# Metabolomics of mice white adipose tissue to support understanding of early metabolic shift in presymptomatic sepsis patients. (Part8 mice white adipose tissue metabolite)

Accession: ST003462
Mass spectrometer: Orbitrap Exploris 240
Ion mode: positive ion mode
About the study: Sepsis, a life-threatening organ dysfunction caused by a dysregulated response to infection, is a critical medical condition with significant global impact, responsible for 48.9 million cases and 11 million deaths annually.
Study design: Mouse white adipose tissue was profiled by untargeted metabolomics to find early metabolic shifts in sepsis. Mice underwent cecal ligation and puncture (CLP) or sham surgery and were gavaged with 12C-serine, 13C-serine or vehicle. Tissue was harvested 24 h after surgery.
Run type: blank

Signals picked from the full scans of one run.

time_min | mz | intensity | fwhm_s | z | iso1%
11.68 | 532.710 | 7.9e4 | 188 | - | -
11.68 | 199.133 | 7.2e4 | 23 | - | -
11.68 | 129.091 | 7.0e4 | 10 | - | -
11.68 | 197.117 | 6.8e4 | 42 | - | -
11.70 | 291.195 | 8.2e4 | 140 | - | -
11.70 | 244.227 | 7.6e4 | 33 | - | -
11.70 | 518.813 | 6.3e4 | 23 | - | -
11.71 | 340.358 | 2.0e5 | 22 | - | -
11.71 | 747.567 | 1.1e5 | 6 | - | -
11.71 | 447.283 | 7.9e4 | 4 | - | -
11.71 | 143.107 | 6.8e4 | 18 | - | -
11.71 | 431.777 | 6.5e4 | 15 | - | -
11.71 | 121.954 | 6.5e4 | 5 | - | -
11.71 | 467.301 | 5.9e4 | 4 | - | -
11.71 | 168.102 | 5.9e4 | 9 | - | -
11.71 | 587.868 | 5.6e4 | 5 | - | -
11.72 | 85.101 | 7.0e4 | 26 | - | -
11.73 | 230.183 | 6.3e4 | 6 | - | -
11.73 | 246.178 | 5.7e4 | 6 | - | -
11.74 | 639.398 | 5.9e4 | 6 | - | -
11.75 | 388.342 | 9.5e4 | 14 | - | -
11.75 | 734.569 | 9.3e4 | 56 | - | -
11.75 | 297.242 | 7.1e4 | 13 | - | -
11.75 | 84.044 | 6.9e4 | 43 | - | -
11.76 | 554.176 | 4.8e5 | 5 | 1 | 53
11.76 | 702.537 | 4.1e5 | 7 | 1 | 35
11.76 | 270.316 | 1.4e5 | 5 | - | -
11.76 | 402.358 | 1.2e5 | 14 | - | -
11.76 | 537.150 | 8.2e4 | 3 | - | -
11.76 | 230.890 | 7.8e4 | 5 | - | -
11.76 | 268.227 | 6.0e4 | 7 | - | -
11.76 | 160.982 | 5.5e4 | 5 | - | -
11.77 | 393.298 | 2.8e5 | 12 | - | -
11.77 | 371.101 | 2.8e5 | 5 | 1 | 34
11.77 | 449.360 | 1.1e5 | 39 | - | -
11.77 | 521.829 | 7.9e4 | 9 | - | -
11.77 | 434.852 | 6.9e4 | 12 | - | -
11.77 | 125.032 | 6.7e4 | 24 | - | -
11.77 | 744.454 | 6.3e4 | 5 | - | -
11.78 | 427.378 | 2.3e5 | 37 | - | -
11.78 | 139.075 | 8.1e4 | 48 | - | -
11.78 | 481.817 | 7.3e4 | 7 | - | -
11.78 | 309.241 | 6.5e4 | 8 | - | -
11.78 | 213.160 | 6.1e4 | 8 | - | -
11.79 | 659.513 | 1.8e5 | 7 | - | -
11.79 | 311.164 | 1.2e5 | 5 | - | -
11.79 | 444.405 | 8.8e4 | 34 | - | -
11.79 | 206.988 | 8.2e4 | 33 | - | -
11.79 | 113.096 | 8.1e4 | 5 | - | -
11.79 | 503.799 | 7.7e4 | 11 | - | -
11.79 | 469.296 | 7.1e4 | 18 | - | -
11.79 | 454.767 | 6.7e4 | 11 | - | -
11.79 | 154.123 | 5.4e4 | 5 | - | -
11.81 | 172.170 | 7.5e4 | 16 | - | -
11.81 | 448.350 | 6.9e4 | 11 | - | -
11.82 | 369.384 | 2.0e5 | 9 | - | -
11.82 | 587.868 | 7.2e4 | 8 | - | -
11.82 | 215.126 | 6.6e4 | 16 | - | -
11.82 | 184.133 | 5.8e4 | 9 | - | -
11.83 | 428.381 | 8.0e4 | 19 | - | -
11.83 | 529.332 | 7.4e4 | 33 | - | -
11.83 | 313.178 | 6.1e4 | 5 | - | -
11.83 | 555.353 | 5.5e4 | 11 | - | -
11.83 | 679.341 | 5.2e4 | 6 | - | -
11.83 | 168.102 | 5.1e4 | 5 | - | -
11.84 | 87.085 | 1.0e5 | 14 | - | -
11.84 | 608.385 | 6.9e4 | 5 | - | -
11.84 | 617.385 | 5.9e4 | 9 | - | -
11.85 | 730.531 | 9.8e4 | 7 | - | -
11.85 | 326.147 | 7.7e4 | 7 | - | -
11.85 | 187.133 | 7.4e4 | 40 | - | -
11.86 | 271.206 | 9.6e4 | 6 | - | -
11.86 | 380.337 | 8.1e4 | 42 | - | -
11.86 | 103.050 | 6.4e4 | 3 | - | -
11.87 | 67.054 | 8.1e4 | 12 | - | -
11.87 | 267.268 | 8.0e4 | 74 | - | -
11.87 | 183.174 | 7.3e4 | 99 | - | -
11.87 | 361.222 | 6.7e4 | 12 | - | -
11.87 | 256.300 | 6.6e4 | 6 | - | -
11.87 | 510.400 | 6.6e4 | 3 | - | -
11.87 | 152.969 | 6.5e4 | 11 | - | -
11.88 | 70.073 | 7.2e4 | 7 | - | -
11.88 | 359.243 | 6.9e4 | 24 | - | -
11.88 | 632.277 | 6.5e4 | 13 | - | -
11.88 | 257.248 | 6.2e4 | 17 | - | -
11.88 | 347.125 | 5.9e4 | 7 | - | -
11.89 | 686.505 | 1.7e5 | 9 | 1 | 38
11.89 | 199.126 | 7.8e4 | 18 | - | -
11.89 | 684.203 | 6.7e4 | 6 | - | -
11.89 | 193.159 | 6.6e4 | 15 | - | -
11.89 | 135.102 | 6.5e4 | 20 | - | -
11.89 | 281.211 | 5.4e4 | 6 | - | -
11.89 | 125.107 | 4.7e4 | 6 | - | -
11.90 | 481.817 | 3.4e5 | 3 | - | -
11.90 | 521.773 | 3.1e5 | 3 | - | -
11.90 | 507.793 | 3.0e5 | 3 | - | -
11.90 | 294.920 | 2.5e5 | 3 | - | -
11.90 | 517.778 | 1.6e5 | 12 | - | -
11.90 | 521.828 | 1.1e5 | 5 | - | -
11.90 | 489.314 | 9.2e4 | 7 | - | -
11.90 | 131.070 | 8.7e4 | 116 | - | -
11.90 | 491.309 | 8.4e4 | 58 | - | -
11.90 | 719.703 | 7.5e4 | 22 | - | -
11.90 | 511.328 | 7.3e4 | 18 | - | -
11.90 | 496.421 | 6.3e4 | 11 | - | -
11.90 | 336.326 | 5.8e4 | 9 | - | -
11.90 | 288.290 | 5.8e4 | 6 | - | -
11.91 | 127.075 | 7.9e4 | 17 | - | -
11.91 | 97.101 | 7.3e4 | 6 | - | -
11.91 | 556.441 | 7.2e4 | 21 | - | -
11.91 | 225.185 | 6.8e4 | 23 | - | -
11.91 | 129.048 | 5.3e4 | 5 | - | -
11.93 | 112.039 | 7.9e4 | 62 | - | -
11.93 | 549.507 | 6.7e4 | 16 | - | -
11.93 | 106.086 | 6.2e4 | 10 | - | -
11.93 | 93.070 | 5.7e4 | 6 | - | -
11.95 | 377.229 | 2.0e5 | 6 | - | -
11.95 | 270.279 | 1.5e5 | 7 | - | -
11.95 | 348.275 | 1.1e5 | 5 | - | -
11.95 | 573.359 | 7.8e4 | 7 | - | -
11.95 | 787.605 | 5.9e4 | 5 | - | -
11.96 | 96.044 | 8.2e4 | 52 | - | -
11.96 | 303.253 | 7.9e4 | 5 | - | -
11.96 | 422.311 | 7.6e4 | 13 | - | -
11.96 | 503.799 | 7.2e4 | 5 | - | -
11.96 | 538.539 | 7.0e4 | 37 | - | -
11.96 | 361.222 | 7.0e4 | 21 | - | -
11.96 | 287.269 | 6.3e4 | 5 | - | -
11.96 | 185.154 | 6.2e4 | 26 | - | -
11.96 | 135.969 | 5.6e4 | 5 | - | -
11.97 | 551.345 | 8.3e4 | 16 | - | -
11.97 | 168.102 | 7.8e4 | 22 | - | -
11.97 | 380.301 | 5.6e4 | 10 | - | -
11.97 | 237.185 | 5.5e4 | 6 | - | -
11.98 | 642.479 | 2.3e5 | 8 | 1 | 37
11.98 | 439.381 | 1.9e5 | 8 | - | -
11.98 | 271.206 | 8.4e4 | 5 | - | -
11.98 | 143.107 | 7.0e4 | 11 | - | -
11.99 | 537.463 | 8.1e4 | 19 | - | -
11.99 | 554.411 | 6.9e4 | 6 | - | -
11.99 | 154.123 | 5.6e4 | 12 | - | -
12.00 | 300.290 | 4.2e5 | 6 | 1 | 18
12.00 | 322.272 | 9.3e4 | 6 | - | -
12.00 | 187.096 | 8.5e4 | 38 | - | -
12.00 | 103.075 | 7.8e4 | 20 | - | -
12.01 | 388.394 | 2.5e5 | 7 | 1 | 31
12.01 | 535.335 | 1.1e5 | 111 | - | -
12.01 | 200.165 | 9.4e4 | 6 | - | -
12.01 | 199.126 | 7.9e4 | 64 | - | -
12.01 | 213.160 | 6.2e4 | 22 | - | -
12.02 | 533.280 | 1.7e5 | 7 | - | -
12.02 | 115.039 | 1.5e5 | 112 | - | -
12.02 | 343.296 | 8.2e4 | 22 | - | -
12.02 | 297.242 | 7.0e4 | 17 | - | -
12.04 | 598.453 | 2.7e5 | 9 | 1 | 38
12.04 | 377.326 | 1.3e5 | 29 | - | -
12.04 | 672.410 | 6.6e4 | 9 | - | -
12.04 | 469.329 | 6.6e4 | 3 | - | -
12.04 | 664.662 | 5.4e4 | 6 | - | -
12.04 | 447.282 | 5.2e4 | 7 | - | -
12.05 | 760.463 | 6.8e4 | 15 | - | -
12.05 | 514.790 | 6.2e4 | 5 | - | -
12.05 | 177.956 | 6.0e4 | 3 | - | -
12.05 | 245.051 | 5.9e4 | 14 | - | -
12.06 | 653.407 | 8.0e4 | 17 | - | -
12.06 | 331.889 | 7.1e4 | 11 | - | -
12.07 | 187.133 | 6.7e4 | 47 | - | -
12.07 | 376.819 | 5.8e4 | 8 | - | -
12.07 | 328.012 | 5.3e4 | 6 | - | -
12.08 | 67.054 | 6.5e4 | 16 | - | -
12.08 | 521.828 | 6.5e4 | 4 | - | -
12.08 | 150.113 | 6.3e4 | 7 | - | -
12.08 | 237.221 | 5.9e4 | 5 | - | -
12.08 | 144.102 | 5.7e4 | 10 | - | -
12.08 | 129.048 | 5.6e4 | 9 | - | -
12.09 | 554.429 | 2.4e5 | 9 | 1 | 45
12.09 | 624.236 | 8.9e4 | 93 | - | -
12.09 | 365.303 | 7.2e4 | 22 | - | -
12.09 | 716.437 | 6.4e4 | 12 | - | -
12.09 | 207.174 | 6.1e4 | 7 | - | -
12.09 | 148.097 | 5.4e4 | 5 | - | -
12.10 | 174.992 | 7.4e4 | 7 | - | -
12.10 | 347.126 | 6.6e4 | 6 | - | -
12.10 | 372.319 | 6.0e4 | 7 | - | -
12.10 | 281.211 | 5.1e4 | 10 | - | -
12.11 | 469.296 | 8.8e4 | 30 | - | -
12.11 | 287.149 | 7.9e4 | 33 | - | -
12.11 | 326.147 | 7.5e4 | 42 | - | -
12.11 | 113.096 | 6.9e4 | 16 | - | -
12.11 | 319.284 | 6.5e4 | 28 | - | -
12.13 | 388.342 | 1.6e5 | 5 | - | -
12.13 | 528.768 | 9.2e4 | 137 | - | -
12.13 | 543.842 | 8.8e4 | 39 | - | -
12.13 | 746.563 | 7.6e4 | 5 | - | -
12.13 | 237.185 | 7.3e4 | 5 | - | -
12.13 | 133.962 | 6.6e4 | 16 | - | -
12.13 | 454.767 | 6.4e4 | 9 | - | -
12.13 | 434.852 | 5.7e4 | 13 | - | -
12.14 | 702.536 | 1.6e5 | 7 | - | -
12.14 | 213.185 | 7.3e4 | 23 | - | -
12.14 | 423.275 | 6.5e4 | 7 | - | -
12.14 | 366.373 | 6.0e4 | 9 | - | -
12.14 | 197.117 | 5.9e4 | 22 | - | -
12.14 | 555.354 | 5.8e4 | 5 | - | -
12.14 | 287.269 | 5.6e4 | 9 | - | -
12.16 | 734.569 | 8.6e4 | 12 | - | -
12.16 | 184.133 | 5.9e4 | 25 | - | -
12.17 | 511.404 | 7.2e4 | 7 | - | -
12.17 | 85.101 | 7.2e4 | 7 | - | -
12.17 | 269.211 | 7.0e4 | 112 | - | -
12.17 | 192.008 | 6.9e4 | 14 | - | -
12.18 | 730.531 | 7.6e4 | 7 | - | -
12.18 | 237.221 | 6.1e4 | 8 | - | -
12.18 | 452.395 | 4.8e4 | 7 | - | -
12.19 | 632.277 | 6.1e4 | 10 | - | -
12.19 | 647.559 | 4.8e4 | 5 | - | -
12.20 | 288.290 | 6.0e4 | 12 | - | -
12.21 | 510.400 | 2.3e5 | 9 | - | -
12.21 | 658.510 | 1.8e5 | 7 | 1 | 36
12.21 | 466.374 | 1.6e5 | 11 | - | -
12.21 | 294.219 | 7.9e4 | 3 | - | -
12.21 | 551.345 | 6.5e4 | 5 | - | -
12.21 | 89.964 | 6.3e4 | 12 | - | -
12.21 | 93.070 | 6.0e4 | 11 | - | -
12.21 | 313.178 | 5.8e4 | 5 | - | -
12.21 | 343.296 | 5.5e4 | 5 | - | -
12.21 | 75.100 | 5.1e4 | 5 | - | -
12.22 | 344.316 | 1.8e5 | 6 | - | -
12.22 | 230.183 | 6.9e4 | 12 | - | -
12.22 | 88.087 | 5.8e4 | 7 | - | -
12.23 | 614.484 | 2.3e5 | 7 | 1 | 31
12.23 | 267.230 | 9.6e4 | 19 | - | -
12.23 | 323.916 | 8.4e4 | 222 | - | -
12.23 | 177.956 | 7.0e4 | 26 | - | -
12.23 | 143.107 | 6.6e4 | 24 | - | -
12.24 | 127.075 | 7.6e4 | 9 | - | -
12.25 | 297.279 | 1.8e5 | 10 | - | -
12.25 | 595.372 | 5.9e4 | 10 | - | -
12.25 | 202.144 | 5.8e4 | 7 | - | -
12.25 | 103.075 | 5.8e4 | 9 | - | -
12.25 | 180.102 | 5.5e4 | 3 | - | -
12.28 | 337.271 | 1.1e5 | 14 | - | -
12.28 | 200.165 | 7.1e4 | 8 | - | -
12.28 | 760.463 | 6.7e4 | 31 | - | -
12.28 | 129.048 | 6.1e4 | 13 | - | -
12.28 | 556.441 | 5.6e4 | 13 | - | -
12.28 | 241.180 | 5.5e4 | 4 | - | -
12.28 | 88.022 | 5.1e4 | 4 | - | -
12.28 | 352.160 | 5.1e4 | 6 | - | -
12.29 | 570.457 | 2.3e5 | 7 | 1 | 33
12.29 | 511.327 | 7.8e4 | 7 | - | -
12.29 | 384.838 | 6.3e4 | 12 | - | -
12.29 | 85.101 | 6.2e4 | 9 | - | -
12.29 | 376.819 | 5.9e4 | 9 | - | -
12.29 | 148.097 | 5.4e4 | 6 | - | -
12.30 | 631.393 | 9.6e4 | 24 | 2 | 50
12.30 | 514.789 | 6.7e4 | 5 | - | -
12.31 | 474.415 | 9.7e4 | 35 | - | -
12.31 | 619.527 | 7.6e4 | 49 | - | -
12.31 | 84.044 | 7.4e4 | 24 | - | -
12.31 | 347.125 | 6.4e4 | 9 | - | -
12.31 | 121.954 | 6.4e4 | 7 | - | -
12.31 | 340.358 | 5.7e4 | 15 | - | -
12.31 | 245.051 | 5.7e4 | 7 | - | -
12.31 | 617.383 | 5.6e4 | 4 | - | -
12.31 | 133.960 | 5.2e4 | 9 | - | -
12.32 | 526.431 | 2.5e5 | 7 | 1 | 33
12.32 | 642.479 | 2.0e5 | 9 | 1 | 29
12.32 | 448.350 | 6.5e4 | 7 | - | -
12.32 | 136.990 | 6.1e4 | 17 | - | -
12.33 | 243.195 | 8.7e4 | 45 | - | -
12.33 | 272.258 | 8.0e4 | 37 | - | -
12.33 | 489.314 | 7.2e4 | 4 | - | -
12.33 | 229.143 | 7.0e4 | 19 | - | -
12.33 | 106.086 | 6.5e4 | 13 | - | -
12.33 | 311.295 | 5.0e4 | 12 | - | -
12.34 | 422.348 | 1.1e5 | 16 | - | -
12.34 | 287.258 | 9.5e4 | 11 | - | -
12.34 | 139.112 | 8.5e4 | 138 | - | -
12.34 | 193.159 | 6.9e4 | 28 | - | -
12.34 | 551.345 | 6.9e4 | 6 | - | -
12.34 | 365.303 | 6.1e4 | 9 | - | -
12.34 | 318.264 | 5.7e4 | 5 | - | -
12.34 | 207.174 | 5.6e4 | 7 | - | -
12.35 | 309.240 | 1.1e5 | 20 | - | -
12.35 | 691.350 | 7.9e4 | 9 | - | -
12.35 | 804.490 | 7.5e4 | 15 | - | -
12.35 | 97.101 | 6.6e4 | 22 | - | -
12.35 | 152.969 | 5.7e4 | 14 | - | -
12.36 | 87.086 | 8.6e4 | 9 | - | -
12.36 | 587.868 | 7.9e4 | 10 | - | -
12.36 | 215.126 | 7.4e4 | 16 | - | -
12.36 | 195.101 | 5.1e4 | 7 | - | -
12.37 | 482.405 | 2.8e5 | 8 | 1 | 21
12.37 | 70.073 | 8.3e4 | 64 | - | -
12.37 | 153.127 | 6.9e4 | 49 | - | -
12.37 | 343.296 | 6.2e4 | 15 | - | -
12.37 | 308.279 | 5.6e4 | 12 | - | -
12.37 | 628.382 | 5.4e4 | 7 | - | -
12.39 | 87.077 | 2.6e5 | 31 | - | -
12.39 | 480.374 | 1.1e5 | 28 | - | -
12.39 | 199.133 | 7.6e4 | 64 | - | -
12.39 | 499.765 | 7.2e4 | 7 | - | -
12.39 | 197.117 | 6.6e4 | 26 | - | -
12.39 | 533.341 | 6.2e4 | 9 | - | -
12.39 | 469.329 | 5.8e4 | 6 | - | -
12.39 | 328.012 | 5.5e4 | 6 | - | -
12.40 | 598.452 | 2.2e5 | 8 | 1 | 43
12.40 | 287.149 | 7.1e4 | 9 | - | -
12.41 | 431.777 | 7.1e4 | 16 | - | -
12.41 | 734.569 | 6.1e4 | 4 | - | -
12.42 | 438.379 | 2.6e5 | 9 | - | -
12.42 | 385.379 | 2.1e5 | 7 | - | -
12.42 | 206.988 | 5.9e4 | 7 | - | -
12.42 | 332.289 | 5.9e4 | 11 | - | -
12.42 | 447.283 | 5.6e4 | 5 | - | -
12.42 | 88.022 | 5.4e4 | 9 | - | -
12.42 | 402.358 | 5.0e4 | 5 | - | -
12.43 | 289.274 | 2.9e5 | 12 | - | -
12.43 | 439.378 | 2.4e5 | 24 | - | -
12.43 | 306.300 | 9.4e4 | 11 | - | -
12.43 | 719.703 | 8.2e4 | 21 | - | -
12.43 | 434.852 | 6.2e4 | 14 | - | -
12.43 | 207.159 | 6.0e4 | 7 | - | -
12.43 | 684.296 | 5.8e4 | 5 | - | -
12.43 | 152.107 | 5.4e4 | 7 | - | -
12.44 | 479.371 | 3.2e5 | 30 | - | -
12.44 | 158.962 | 8.0e4 | 70 | - | -
12.44 | 369.240 | 8.0e4 | 5 | - | -
12.44 | 495.345 | 7.8e4 | 15 | - | -
12.44 | 414.431 | 6.0e4 | 6 | - | -
12.44 | 448.350 | 5.5e4 | 4 | - | -
12.45 | 333.300 | 2.4e5 | 12 | - | -
12.45 | 394.353 | 2.1e5 | 8 | - | -
12.45 | 467.875 | 8.6e4 | 70 | - | -
12.45 | 521.773 | 8.0e4 | 36 | - | -
12.45 | 454.767 | 5.7e4 | 9 | - | -
12.45 | 304.941 | 5.7e4 | 7 | - | -
12.45 | 313.310 | 5.1e4 | 5 | - | -
12.45 | 700.427 | 4.9e4 | 5 | - | -
12.46 | 554.429 | 2.0e5 | 7 | - | -
12.46 | 350.327 | 1.9e5 | 9 | - | -
12.46 | 427.303 | 1.7e5 | 8 | - | -
12.46 | 377.326 | 1.1e5 | 11 | - | -
12.46 | 125.032 | 8.9e4 | 99 | - | -
12.46 | 477.301 | 8.7e4 | 42 | - | -
12.46 | 440.382 | 8.4e4 | 16 | - | -
12.46 | 555.354 | 7.3e4 | 5 | - | -
12.46 | 387.310 | 7.1e4 | 4 | - | -
12.46 | 244.227 | 6.7e4 | 11 | - | -
12.46 | 538.539 | 6.4e4 | 23 | - | -
12.46 | 631.894 | 5.9e4 | 7 | - | -
12.46 | 181.987 | 5.9e4 | 6 | - | -
12.47 | 573.358 | 7.0e4 | 4 | - | -
12.47 | 305.248 | 6.6e4 | 4 | - | -
12.47 | 207.174 | 6.5e4 | 20 | - | -
12.47 | 551.847 | 5.5e4 | 5 | - | -
12.48 | 701.410 | 7.2e4 | 9 | - | -
12.48 | 150.113 | 6.4e4 | 18 | - | -
12.48 | 160.982 | 5.6e4 | 7 | - | -
12.48 | 133.961 | 5.4e4 | 12 | - | -
12.50 | 653.407 | 6.7e4 | 12 | - | -
12.51 | 348.275 | 2.7e5 | 5 | - | -
12.51 | 564.359 | 8.1e4 | 43 | - | -
12.51 | 119.086 | 7.6e4 | 9 | - | -
12.51 | 297.242 | 7.3e4 | 5 | - | -
12.51 | 522.753 | 7.2e4 | 3 | - | -
12.51 | 245.051 | 6.6e4 | 17 | - | -
12.51 | 233.175 | 5.3e4 | 10 | - | -
12.52 | 84.044 | 6.7e4 | 7 | - | -
12.52 | 184.133 | 6.5e4 | 10 | - | -
12.52 | 684.203 | 6.5e4 | 6 | - | -
12.52 | 172.170 | 6.5e4 | 33 | - | -
12.52 | 282.204 | 5.8e4 | 5 | - | -
12.52 | 218.211 | 5.1e4 | 7 | - | -
12.52 | 135.081 | 5.0e4 | 5 | - | -
12.53 | 297.083 | 8.5e4 | 3 | - | -
12.53 | 144.066 | 7.7e4 | 115 | - | -
12.53 | 187.096 | 6.4e4 | 15 | - | -
12.54 | 609.881 | 6.9e4 | 17 | - | -
12.54 | 496.421 | 6.3e4 | 7 | - | -
12.54 | 114.066 | 5.2e4 | 7 | - | -
12.54 | 320.921 | 4.7e4 | 6 | - | -
12.55 | 510.400 | 1.9e5 | 8 | - | -
12.55 | 601.374 | 8.3e4 | 12 | - | -
12.55 | 535.335 | 7.9e4 | 26 | - | -
12.55 | 647.559 | 5.9e4 | 8 | - | -
12.55 | 337.932 | 5.8e4 | 12 | - | -
12.55 | 422.311 | 5.7e4 | 10 | - | -
12.56 | 73.067 | 7.9e4 | 6 | - | -
12.56 | 244.227 | 6.7e4 | 9 | - | -
12.57 | 469.296 | 7.5e4 | 10 | - | -
12.57 | 288.290 | 6.4e4 | 23 | - | -
12.57 | 237.221 | 6.3e4 | 5 | - | -
12.58 | 760.580 | 1.1e5 | 10 | - | -
12.58 | 319.284 | 6.4e4 | 8 | - | -
12.58 | 89.964 | 6.3e4 | 8 | - | -
12.58 | 225.185 | 6.2e4 | 26 | - | -
12.58 | 481.891 | 5.6e4 | 8 | - | -
12.60 | 716.552 | 1.5e5 | 10 | - | -
